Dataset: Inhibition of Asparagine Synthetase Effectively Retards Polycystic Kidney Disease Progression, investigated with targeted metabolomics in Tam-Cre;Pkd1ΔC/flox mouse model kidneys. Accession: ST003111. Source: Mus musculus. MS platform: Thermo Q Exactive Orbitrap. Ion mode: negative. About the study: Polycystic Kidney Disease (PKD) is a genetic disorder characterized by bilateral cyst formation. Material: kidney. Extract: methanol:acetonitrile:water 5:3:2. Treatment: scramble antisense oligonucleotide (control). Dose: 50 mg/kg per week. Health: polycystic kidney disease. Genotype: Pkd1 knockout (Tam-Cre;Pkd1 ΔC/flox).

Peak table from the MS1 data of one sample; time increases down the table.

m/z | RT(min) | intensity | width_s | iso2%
334.083 | 0.62 | 4.0e5 | 1 | -
281.031 | 0.62 | 3.2e5 | 2 | -
296.038 | 0.62 | 3.2e5 | 2 | -
126.905 | 0.62 | 3.1e5 | 1 | -
155.866 | 0.62 | 2.2e5 | 2 | -
120.032 | 0.62 | 2.0e5 | 29 | -
406.002 | 0.62 | 1.8e5 | 2 | -
133.992 | 0.62 | 1.7e5 | 1 | -
426.036 | 0.62 | 1.2e5 | 1 | -
204.088 | 0.62 | 1.1e5 | 2 | -
281.069 | 0.62 | 1.1e5 | 1 | -
421.055 | 0.62 | 1.1e5 | 2 | -
82.030 | 0.62 | 1.0e5 | 2 | -
473.102 | 0.62 | 1.0e5 | 1 | -
230.022 | 0.62 | 7.5e4 | 1 | -
323.078 | 0.63 | 5.3e5 | 2 | -
495.101 | 0.63 | 2.9e5 | 1 | -
211.929 | 0.63 | 7.0e4 | 1 | -
244.094 | 0.63 | 6.9e4 | 2 | -
197.970 | 0.63 | 6.7e4 | 2 | -
653.140 | 0.64 | 6.7e5 | 1 | -
487.075 | 0.64 | 5.6e5 | 1 | -
529.122 | 0.64 | 4.6e5 | 1 | -
521.132 | 0.64 | 2.9e5 | 1 | -
236.971 | 0.64 | 2.3e5 | 8 | -
203.104 | 0.64 | 2.1e5 | 1 | -
196.028 | 0.64 | 9.1e4 | 1 | -
178.018 | 0.64 | 6.3e5 | 2 | -
397.115 | 0.64 | 4.7e5 | 2 | -
217.119 | 0.64 | 4.2e5 | 1 | -
266.088 | 0.64 | 3.9e5 | 1 | -
277.033 | 0.64 | 2.9e5 | 1 | -
320.075 | 0.64 | 2.0e5 | 1 | -
312.026 | 0.64 | 1.8e5 | 1 | -
563.180 | 0.64 | 1.8e5 | 2 | -
396.056 | 0.64 | 1.3e5 | 1 | -
347.053 | 0.65 | 5.7e5 | 2 | -
260.125 | 0.65 | 5.4e5 | 2 | -
354.072 | 0.65 | 4.9e5 | 2 | -
98.025 | 0.65 | 3.9e5 | 4 | -
307.115 | 0.65 | 3.8e5 | 1 | -
526.119 | 0.65 | 3.2e5 | 1 | -
278.981 | 0.65 | 3.0e5 | 2 | -
445.107 | 0.65 | 2.4e5 | 1 | -
113.036 | 0.65 | 2.3e5 | 4 | -
99.020 | 0.65 | 2.0e5 | 7 | -
223.046 | 0.65 | 1.9e5 | 1 | -
269.088 | 0.65 | 1.8e5 | 2 | -
221.984 | 0.65 | 1.8e5 | 2 | -
78.958 | 0.65 | 1.7e5 | 1 | -
394.112 | 0.65 | 1.5e5 | 2 | -
109.041 | 0.65 | 1.4e5 | 11 | -
222.062 | 0.65 | 1.4e5 | 2 | -
391.103 | 0.65 | 1.2e5 | 1 | -
237.062 | 0.65 | 1.1e5 | 1 | -
213.017 | 0.65 | 1.1e5 | 2 | -
134.048 | 0.65 | 1.1e5 | 1 | -
313.974 | 0.65 | 1.0e5 | 2 | -
265.027 | 0.65 | 7.6e4 | 2 | -
853.188 | 0.65 | 4.9e5 | 1 | -
596.166 | 0.65 | 4.2e5 | 1 | -
860.262 | 0.65 | 3.8e5 | 1 | -
721.181 | 0.65 | 3.7e5 | 1 | -
361.138 | 0.65 | 3.2e5 | 1 | -
299.101 | 0.65 | 2.9e5 | 2 | -
159.030 | 0.65 | 2.3e5 | 2 | -
728.254 | 0.65 | 2.3e5 | 1 | -
385.140 | 0.65 | 2.3e5 | 2 | -
432.129 | 0.65 | 2.1e5 | 1 | -
85.004 | 0.65 | 1.8e5 | 12 | -
686.263 | 0.65 | 1.4e5 | 2 | -
102.020 | 0.65 | 1.4e5 | 2 | -
479.087 | 0.65 | 1.4e5 | 2 | -
270.076 | 0.65 | 1.4e5 | 1 | -
70.913 | 0.65 | 1.4e5 | 1 | -
659.268 | 0.65 | 1.3e5 | 1 | -
93.973 | 0.65 | 1.1e5 | 2 | -
604.102 | 0.65 | 9.8e4 | 1 | -
689.191 | 0.65 | 6.5e4 | 1 | -
756.154 | 0.66 | 6.6e5 | 1 | -
888.242 | 0.66 | 6.4e5 | 1 | -
130.051 | 0.66 | 6.2e5 | 1 | -
499.051 | 0.66 | 5.9e5 | 1 | -
268.104 | 0.66 | 5.1e5 | 2 | -
125.007 | 0.66 | 4.7e5 | 2 | -
79.957 | 0.66 | 4.3e5 | 2 | -
131.046 | 0.66 | 2.8e5 | 2 | -
365.115 | 0.66 | 2.8e5 | 1 | -
127.051 | 0.66 | 2.8e5 | 2 | -
197.022 | 0.66 | 2.7e5 | 1 | -
588.231 | 0.66 | 2.4e5 | 1 | -
379.095 | 0.66 | 2.3e5 | 1 | -
125.004 | 0.66 | 2.1e5 | 2 | -
816.306 | 0.66 | 2.0e5 | 1 | -
624.066 | 0.66 | 1.9e5 | 1 | -
321.130 | 0.66 | 1.9e5 | 3 | -
314.101 | 0.66 | 1.8e5 | 1 | -
177.040 | 0.66 | 1.7e5 | 4 | -
158.939 | 0.66 | 1.7e5 | 1 | -
121.992 | 0.66 | 1.5e5 | 1 | -
